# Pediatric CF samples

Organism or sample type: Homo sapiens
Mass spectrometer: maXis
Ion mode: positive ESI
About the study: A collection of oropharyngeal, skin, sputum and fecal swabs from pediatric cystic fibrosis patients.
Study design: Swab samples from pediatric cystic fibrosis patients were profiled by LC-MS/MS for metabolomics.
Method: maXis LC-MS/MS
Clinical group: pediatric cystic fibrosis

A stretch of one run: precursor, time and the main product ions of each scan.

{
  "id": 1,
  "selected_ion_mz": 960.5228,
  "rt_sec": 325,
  "mz_array": [600.3858,599.3831,555.3051,551.2194,549.2015,443.3701,442.3758,441.3734,429.2370,424.3607,424.2967,423.3585,405.3527,383.3360,371.2534,339.0901,325.1103,321.0815,279.2258,219.1689,217.1911,207.1664,203.1735,187.1458,163.0543,159.0194,141.0128,127.0388],
  "intensity_array": [13,23,6,6,9,15,28,100,7,23,7,71,6,7,9,8,12,22,7,9,14,8,9,7,24,9,15,8]
}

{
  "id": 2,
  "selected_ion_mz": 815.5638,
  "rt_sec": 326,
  "mz_array": [389.2650,374.2748,373.2710,372.2585,371.2554,356.2638,355.2607,354.2484,353.2451,335.2341],
  "intensity_array": [6,19,89,25,99,23,100,6,22,5]
}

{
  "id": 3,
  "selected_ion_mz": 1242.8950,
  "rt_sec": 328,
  "mz_array": [839.5632,836.6176,835.6120,834.6069,819.5939,818.5824,817.5809,799.5687,592.3158,591.3177,428.3278,427.3195,426.3203,425.3056,424.3032,391.2813,374.2703,373.2704],
  "intensity_array": [8,7,27,54,12,55,100,5,5,13,5,22,84,7,17,4,4,14]
}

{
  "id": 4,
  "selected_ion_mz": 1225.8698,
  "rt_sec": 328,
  "mz_array": [819.5927,818.5815,817.5814,815.5475,800.5926,799.5660,392.2800,391.2801,374.2735,373.2734,356.2656,355.2589],
  "intensity_array": [18,47,100,4,4,11,4,7,16,57,7,18]
}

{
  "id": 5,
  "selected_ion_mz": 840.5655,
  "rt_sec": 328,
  "mz_array": [840.5626,449.2833,432.2768,431.2742,430.2618,429.2582,374.2737,373.2699,356.2652,355.2599],
  "intensity_array": [4,9,26,100,14,40,4,5,5,6]
}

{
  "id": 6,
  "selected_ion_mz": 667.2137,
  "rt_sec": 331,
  "mz_array": [609.2503,354.1000,353.0963,338.1076,337.1017,227.1390],
  "intensity_array": [9,18,100,8,50,4]
}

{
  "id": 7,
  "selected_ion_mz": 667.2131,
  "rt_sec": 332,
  "mz_array": [609.2523,549.2289,489.2060,354.1013,353.0969,338.1076,337.1035,287.1624,227.1386],
  "intensity_array": [15,8,4,18,100,9,57,4,7]
}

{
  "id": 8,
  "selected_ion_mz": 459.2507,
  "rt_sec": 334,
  "mz_array": [424.2517,413.2232,403.2263,334.0968,316.1635,275.0821,269.1839,257.1392,249.0381,245.1414,223.1053,211.1073,173.1352,165.0844,163.1143,163.0762,162.1087,161.1334,158.9922,156.0766,150.0582,149.0557,147.9815,147.1155,144.0896,133.0813,105.0276,97.0587],
  "intensity_array": [6,7,6,6,8,7,8,6,7,7,6,6,8,6,15,7,100,6,6,7,17,80,6,11,7,6,24,9]
}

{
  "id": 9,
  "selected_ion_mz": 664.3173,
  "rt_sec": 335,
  "mz_array": [354.1013,353.0962,347.1888,338.1091,337.2274,337.1017,335.2184,287.1628,227.1371,169.0990,149.0557],
  "intensity_array": [12,100,5,13,5,81,7,8,9,4,7]
}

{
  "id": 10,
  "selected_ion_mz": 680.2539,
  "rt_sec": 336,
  "mz_array": [366.1373,365.1345,354.1012,353.0970,338.1035,337.1020],
  "intensity_array": [22,100,7,66,7,53]
}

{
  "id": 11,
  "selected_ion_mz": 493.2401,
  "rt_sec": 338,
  "mz_array": [493.2386,468.2683,467.2641,459.2558,449.2573,435.2866,433.2733,432.2512,431.2440,413.2415,397.2584,395.2208,379.2483,329.2036,305.1300,236.2357,215.0159,213.1235,202.0161,189.9942,189.1045,165.0840,161.1286,139.0702,135.1143,135.0765,121.0949,95.0807],
  "intensity_array": [100,10,17,7,30,7,10,7,41,17,11,15,7,8,7,18,7,7,7,7,8,9,8,9,15,9,11,7]
}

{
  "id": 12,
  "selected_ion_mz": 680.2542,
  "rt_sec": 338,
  "mz_array": [366.1363,365.1327,353.0927,338.1050,337.1023],
  "intensity_array": [26,100,7,9,59]
}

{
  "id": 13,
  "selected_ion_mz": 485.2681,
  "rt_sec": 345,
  "mz_array": [431.0509,426.2004,422.3014,414.3105,413.2989,399.2495,375.1784,353.1913,339.1487,282.1528,269.1302,261.1112,259.1616,243.1671,231.1408,227.0611,189.1590,187.1437,173.0729,171.1074,171.0606,163.1135,162.1082,155.0611,150.0821,105.0283,103.0334,82.0700],
  "intensity_array": [8,11,9,7,22,8,7,9,9,8,11,11,9,10,8,6,11,14,23,8,11,18,100,7,6,10,11,7]
}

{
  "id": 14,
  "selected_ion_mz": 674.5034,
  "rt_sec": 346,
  "mz_array": [569.3129,466.3353,465.3557,453.2506,434.1902,389.2693,366.1346,365.1338,362.2640,361.2411,361.1620,357.1702,343.1597,337.1026,305.1379,291.2092,283.1264,254.1106,253.1547,213.1191,179.0972,164.0742,163.0704,149.0569,133.0813,123.0761,121.0858,95.0795],
  "intensity_array": [9,9,10,17,8,10,12,100,20,9,9,10,18,21,8,8,10,8,10,9,8,20,73,28,16,9,9,8]
}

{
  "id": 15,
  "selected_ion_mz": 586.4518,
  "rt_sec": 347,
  "mz_array": [584.3497,551.4222,425.1079,413.2314,406.1702,371.2221,349.2002,339.1109,338.1064,337.2399,337.1018,269.1335,261.1078,227.1236,223.1463,207.0941,193.1192,187.1353,171.0946,166.0650,163.0465,161.1279,149.0598,142.0419,139.0767,133.0832,111.1086,109.0604],
  "intensity_array": [6,6,6,6,7,6,6,7,55,7,100,13,14,10,6,7,7,7,7,6,6,6,10,7,6,18,6,5]
}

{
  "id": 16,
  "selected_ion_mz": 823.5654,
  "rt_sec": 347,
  "mz_array": [823.5654,820.5148,639.4332,540.3672,481.2156,480.3160,453.0643,433.3313,430.2545,417.3310,414.3110,399.3221,397.3146,392.2798,391.2841,390.2585,389.2678,382.3275,381.3080,363.3021,355.2514,353.2483,337.2458,298.2126,287.2029,284.1904,245.0519,185.1241],
  "intensity_array": [91,10,18,15,10,23,10,90,9,12,11,65,16,32,100,11,65,11,58,17,20,10,18,20,14,21,9,20]
}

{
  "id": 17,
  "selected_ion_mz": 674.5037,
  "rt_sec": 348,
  "mz_array": [674.4999,671.3769,623.3448,459.2679,365.1358,361.1742,359.1446,353.2682,351.2068,343.1479,337.1017,335.1790,297.2162,265.1789,253.1673,245.1331,237.1468,233.1726,223.0982,193.1200,177.1087,175.1286,164.0690,163.0716,149.0558,121.0955,117.0873,111.1158],
  "intensity_array": [17,14,11,7,100,7,18,7,8,11,33,7,7,14,12,9,7,12,7,7,11,19,7,66,34,11,18,12]
}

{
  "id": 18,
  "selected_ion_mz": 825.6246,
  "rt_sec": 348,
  "mz_array": [823.5648,811.4788,540.3655,433.3271,418.3409,417.3369,415.3135,400.3302,399.3255,392.2921,391.2801,390.2612,389.2634,382.3158,381.3151,363.3041,355.2588,337.2532,301.2497,284.1974,271.2054,263.1629,255.2088,253.1904,251.1743,211.1424,185.1276,169.0966],
  "intensity_array": [40,7,8,22,13,20,8,17,47,15,100,10,14,13,64,29,39,9,8,13,8,7,10,7,11,12,12,8]
}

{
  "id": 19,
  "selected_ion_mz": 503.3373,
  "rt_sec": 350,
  "mz_array": [501.2838,467.3149,465.2510,447.2411,441.2904,440.3162,439.3155,422.3280,421.3108,321.2511,271.0764,261.1061,259.1681,249.1427,229.1602,215.1455,203.1338,187.1453,185.1298,163.1398,161.1297,161.0903,157.0936,147.1162,145.0947,133.0971,119.0765,107.0815],
  "intensity_array": [44,66,73,84,45,57,60,44,49,48,38,97,53,43,39,39,55,100,43,34,77,51,67,60,35,61,47,40]
}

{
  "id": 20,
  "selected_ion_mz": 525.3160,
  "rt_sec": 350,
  "mz_array": [525.3151,523.3015,461.6528,412.1252,397.1027,357.2750,355.2592,337.1080,304.0495,293.2086,279.1870,261.1089,249.1057,247.1675,247.1274,247.0833,246.1478,239.0844,214.0492,197.0737,189.0517,183.1068,159.1109,155.1007,153.1294,137.0905,123.0751,81.0650],
  "intensity_array": [100,6,5,6,5,7,9,6,6,7,5,10,5,6,5,5,9,5,5,5,5,5,7,5,5,13,9,5]
}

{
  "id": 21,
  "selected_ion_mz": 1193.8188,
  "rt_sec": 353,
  "mz_array": [805.5475,804.5458,803.5376,801.0372,800.5294,431.2753,414.2676,413.2641,408.3086,392.2864,391.2799,373.2708],
  "intensity_array": [5,22,35,9,7,6,28,100,9,4,7,4]
}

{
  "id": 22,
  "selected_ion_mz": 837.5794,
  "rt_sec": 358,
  "mz_array": [837.5782,781.3254,721.3054,654.4594,653.4577,593.4005,579.2872,554.3896,540.3770,512.3709,480.3122,459.2338,423.2881,400.2177,399.2128,398.2913,397.2782,381.2456,339.1930,328.2235,310.2189,298.2115,284.1942,279.1700,261.1558,237.1573,221.1273,185.1291],
  "intensity_array": [100,17,11,6,20,5,8,18,8,5,11,7,6,6,19,8,13,6,20,5,5,9,28,7,5,6,7,12]
}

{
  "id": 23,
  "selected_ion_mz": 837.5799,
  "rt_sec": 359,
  "mz_array": [837.5800,809.5802,781.3309,721.3036,706.4857,654.4577,653.4590,555.3869,554.3853,540.3777,494.3320,480.3165,459.2338,442.3084,441.3022,399.2147,398.2794,397.2799,369.2846,339.1943,298.2085,297.1817,285.1953,284.1931,279.1732,197.1254,185.1232,157.1314],
  "intensity_array": [100,5,22,8,6,11,20,7,10,6,5,10,5,6,10,13,6,19,10,20,11,7,12,42,13,7,10,11]
}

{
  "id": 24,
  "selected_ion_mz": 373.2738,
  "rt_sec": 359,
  "mz_array": [371.2685,371.2025,355.2793,337.2511,335.1869,331.1835,310.2320,278.2434,255.2469,254.2452,251.1124,248.1604,239.0988,235.1328,235.0874,217.0877,215.0589,213.1608,201.1590,191.0638,167.0777,161.0553,149.0556,147.0407,145.0968,105.0297,91.0501,85.0612],
  "intensity_array": [8,7,7,10,12,9,7,8,8,100,11,8,7,20,8,7,7,8,7,14,8,13,34,14,8,24,7,9]
}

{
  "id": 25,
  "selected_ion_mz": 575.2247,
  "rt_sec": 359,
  "mz_array": [397.3073,366.1408,365.1335,339.1114,338.1043,337.1025,262.1107,261.1075,245.1383,233.0732,227.1260,189.1081,125.0910],
  "intensity_array": [10,9,57,6,19,100,5,57,5,6,5,5,4]
}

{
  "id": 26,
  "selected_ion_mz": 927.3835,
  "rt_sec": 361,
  "mz_array": [927.3807,924.0135,923.0266,869.3951,869.3239,868.3640,867.3584,807.3430,589.1844,571.8159,553.8193,505.2758,491.2650,480.3398,471.2278,427.2231,426.2458,366.2145,336.1947,319.1882,316.2848,305.1906,285.1358,247.0988,183.1099,167.0633,149.0548,133.0927],
  "intensity_array": [100,2,10,2,2,8,15,3,2,2,2,2,4,2,2,2,3,4,4,2,2,2,2,2,2,2,3,3]
}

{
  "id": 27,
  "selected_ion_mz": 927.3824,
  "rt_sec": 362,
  "mz_array": [927.3812,924.3421,924.0135,923.0228,869.4807,869.3763,868.3708,867.3699,807.3351,747.3285,687.2958,595.2476,533.2704,487.2577,486.2558,480.3560,437.1956,427.2373,426.2318,425.2256,365.2130,337.0952,273.1886,259.1997,244.0987,221.1194,217.1612,143.0619],
  "intensity_array": [100,1,2,3,1,1,6,11,3,1,1,1,1,1,2,1,2,2,3,1,3,1,1,1,1,1,1,1]
}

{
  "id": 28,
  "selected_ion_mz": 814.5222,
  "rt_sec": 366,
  "mz_array": [617.8486,446.2228,445.2260,437.1910,428.2202,427.2614,427.2185,426.7386,426.2588,421.1747,411.2464,409.2538,408.2520,407.2826,406.2919,395.1476,390.2697,389.2658,383.3305,371.2273,365.2052,365.1330,286.2386,285.2389,254.2475,216.0600],
  "intensity_array": [4,8,37,8,10,22,10,7,100,4,8,6,34,5,12,5,4,5,4,5,11,5,10,80,11,10]
}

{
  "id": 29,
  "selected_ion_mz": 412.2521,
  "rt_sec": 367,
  "mz_array": [412.2504,373.7120,346.2197,323.1520,253.1979,251.1382,247.0821,245.1140,233.0827,228.1773,221.1203,209.1146,200.1488,199.1384,161.0890,159.1118,154.1237,151.1114,147.0754,136.0578,133.0965,133.0812,123.1112,109.0967,105.0657,105.0311,104.0603,98.0546],
  "intensity_array": [100,14,13,12,12,14,12,12,13,12,14,18,11,12,18,15,11,12,22,11,12,15,11,17,23,13,12,13]
}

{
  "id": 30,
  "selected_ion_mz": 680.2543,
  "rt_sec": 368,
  "mz_array": [411.2529,366.1369,365.1333,338.1067,337.1023],
  "intensity_array": [4,22,100,7,43]
}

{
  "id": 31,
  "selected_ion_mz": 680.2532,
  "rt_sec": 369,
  "mz_array": [366.1363,365.1348,338.1017,337.1012],
  "intensity_array": [27,100,6,37]
}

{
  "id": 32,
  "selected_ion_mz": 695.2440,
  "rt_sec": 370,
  "mz_array": [382.1349,381.1288,338.1075,337.2287,337.1029],
  "intensity_array": [25,100,7,5,16]
}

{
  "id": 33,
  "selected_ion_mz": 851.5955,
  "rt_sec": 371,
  "mz_array": [851.5948,823.5978,781.5505,780.5565,721.5067,720.5087,668.4775,667.4702,608.4217,607.4177,554.3891,512.3506,495.3341,494.3334,469.3012,441.3074,423.3075,412.2935,411.2951,399.2610,395.2966,383.3067,381.2515,310.2034,299.2134,298.2099,227.1712,185.1254],
  "intensity_array": [100,3,3,4,5,3,6,16,3,6,14,3,3,10,6,8,5,6,19,2,4,4,5,4,6,41,5,7]
}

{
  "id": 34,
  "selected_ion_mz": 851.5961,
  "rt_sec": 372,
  "mz_array": [851.5946,780.5516,738.5052,720.5018,668.4811,667.4763,625.4277,607.4151,555.3917,554.3905,536.3867,494.3331,469.2987,441.3058,423.2915,413.3083,412.2965,411.2955,383.2986,381.2527,311.2184,310.2097,299.2128,298.2102,253.1857,227.1746,199.1749,185.1243],
  "intensity_array": [100,5,3,5,4,13,4,7,4,14,2,9,2,6,3,4,5,22,3,4,2,7,10,43,2,3,3,9]
}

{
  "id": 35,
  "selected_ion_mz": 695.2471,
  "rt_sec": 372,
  "mz_array": [382.1328,381.1299,357.2775,337.1016,335.2166],
  "intensity_array": [21,100,5,10,4]
}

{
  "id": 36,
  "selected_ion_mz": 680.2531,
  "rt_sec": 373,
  "mz_array": [415.2784,367.1411,366.1374,365.1337,338.1070,337.1033,335.2185],
  "intensity_array": [5,4,24,100,10,42,4]
}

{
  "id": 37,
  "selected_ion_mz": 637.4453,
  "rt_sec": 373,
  "mz_array": [337.2349,321.1072,320.2278,319.2245,302.2194,301.2139,283.2037,274.2225,273.2189,255.2074,121.0980],
  "intensity_array": [4,6,22,100,9,33,7,12,60,21,5]
}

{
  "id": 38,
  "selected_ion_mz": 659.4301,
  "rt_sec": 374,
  "mz_array": [360.2210,359.2178,359.1372,357.2748,342.2112,341.2068,341.1241,335.2204,321.1077],
  "intensity_array": [6,31,5,5,16,100,8,7,5]
}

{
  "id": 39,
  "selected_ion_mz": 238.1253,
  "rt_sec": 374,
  "mz_array": [232.0514,222.0572,214.1656,213.1507,209.0883,200.1489,193.1169,193.0363,179.1372,179.0926,177.0359,174.1329,173.1246,169.0312,163.1431,163.1047,163.0732,161.1235,159.1105,152.0203,149.0076,147.1178,123.1141,123.0310,120.0832,107.0783,105.0300,95.0823],
  "intensity_array": [5,7,5,6,5,5,9,6,6,8,5,7,6,6,12,7,10,6,5,12,5,5,13,7,7,16,100,12]
}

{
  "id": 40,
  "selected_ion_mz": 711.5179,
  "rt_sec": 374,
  "mz_array": [694.4092,693.4078,675.3904,397.2166,395.2119,395.1432,381.1252,367.1375,366.1384,365.1313,359.2826,358.2779,357.2758,351.2127,351.1821,339.2765,337.2340,335.2168,320.2255,319.2218,318.2975,311.1210,273.2143,261.1796,207.1415,161.1339,107.0803,93.0665],
  "intensity_array": [13,17,10,10,9,13,14,8,20,17,8,33,100,18,8,6,8,9,11,34,22,7,7,7,7,9,12,8]
}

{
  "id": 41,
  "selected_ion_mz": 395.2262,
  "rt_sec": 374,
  "mz_array": [395.2237,393.2490,378.2209,377.2112,359.2189,345.1702,344.1777,342.2051,341.2216,331.2150,324.1813,323.1794,307.1568,273.2192,256.2108,255.2069,177.1279,173.1232,167.0681,163.1089,159.1131,149.0925,145.0954,137.0958,131.0821,121.0990,119.0800,105.0327],
  "intensity_array": [100,8,8,16,10,7,6,13,6,10,6,11,6,15,10,48,8,10,6,17,16,10,22,7,9,14,7,7]
}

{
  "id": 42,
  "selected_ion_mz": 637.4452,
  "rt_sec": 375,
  "mz_array": [337.2415,337.1035,321.2267,321.1095,320.2287,319.2241,302.2196,301.2138,283.2044,274.2208,273.2184,255.2078,193.1173,191.1411,165.1229,139.1068,121.0985],
  "intensity_array": [5,6,4,6,17,100,5,34,6,9,42,24,5,7,7,4,7]
}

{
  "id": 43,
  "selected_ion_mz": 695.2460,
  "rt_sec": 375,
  "mz_array": [382.1311,381.1294,338.1081,337.1022,335.2141],
  "intensity_array": [25,100,8,38,9]
}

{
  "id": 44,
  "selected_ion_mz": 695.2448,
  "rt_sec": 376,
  "mz_array": [383.2368,383.1321,382.1307,381.1274,379.2413,338.1088,337.2322,337.1019,335.2176,263.2332],
  "intensity_array": [6,8,19,100,8,5,5,46,5,12]
}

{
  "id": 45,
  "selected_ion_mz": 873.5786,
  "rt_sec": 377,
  "mz_array": [873.5753,739.7088,717.2928,709.7905,565.2654,535.1830,528.2220,527.1616,519.2894,504.9021,462.2381,441.2811,440.2749,398.3164,321.1723,319.2165,318.3376,318.2986,300.2581,299.2560,297.2082,261.1041,233.1465,191.1650,165.0900,145.0908,131.0589,95.0464],
  "intensity_array": [100,9,9,9,10,10,9,11,11,16,11,15,44,14,10,10,10,17,13,25,9,9,10,9,11,9,9,13]
}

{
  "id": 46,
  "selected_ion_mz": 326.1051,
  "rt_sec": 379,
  "mz_array": [303.0698,225.0571,199.0431,150.0595,149.0561,106.0308,105.0290],
  "intensity_array": [7,9,11,12,100,4,71]
}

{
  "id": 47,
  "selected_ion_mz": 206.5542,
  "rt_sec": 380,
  "mz_array": [202.0114,199.0470,198.0128,197.0094,196.9889,184.0026,180.0010,179.0278,178.9982,161.9934,160.9890,150.0675,148.9832,147.9780,147.0778,133.0941,121.0235,116.9971,115.0603,106.0349,105.0684,105.0288,94.9766],
  "intensity_array": [43,12,8,25,8,21,12,6,44,5,41,8,7,10,7,6,6,6,9,9,5,100,6]
}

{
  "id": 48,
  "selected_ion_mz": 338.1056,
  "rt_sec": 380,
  "mz_array": [338.1103,267.1517,265.0176,215.0158,214.1124,202.0084,201.0102,195.0160,164.9812,151.0609,150.0606,149.0569,137.0560,111.0760,106.0346,105.0287,77.0307],
  "intensity_array": [100,20,27,48,18,20,33,15,20,29,19,62,17,21,21,46,28]
}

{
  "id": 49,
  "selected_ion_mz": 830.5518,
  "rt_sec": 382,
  "mz_array": [441.2788,440.2775,423.2618,422.2627,400.0773,379.2274,359.1787,326.1095,300.2584,299.2558,268.2537],
  "intensity_array": [24,100,6,29,4,6,6,4,15,98,4]
}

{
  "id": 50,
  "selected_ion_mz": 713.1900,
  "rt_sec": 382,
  "mz_array": [525.0784,507.0734,453.1922,418.0839,417.0834,400.0769,399.0724,396.6737,389.0849,375.1535,371.0810,366.1493,359.1700,337.1036,285.0638,149.0550],
  "intensity_array": [8,6,5,11,50,15,100,4,6,5,7,4,10,7,9,7]
}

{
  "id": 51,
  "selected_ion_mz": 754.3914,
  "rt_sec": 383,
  "mz_array": [441.2780,440.2751,423.2657,422.2639,379.2209,300.2577,299.2550,268.2617,216.0601],
  "intensity_array": [11,55,4,21,8,21,100,9,4]
}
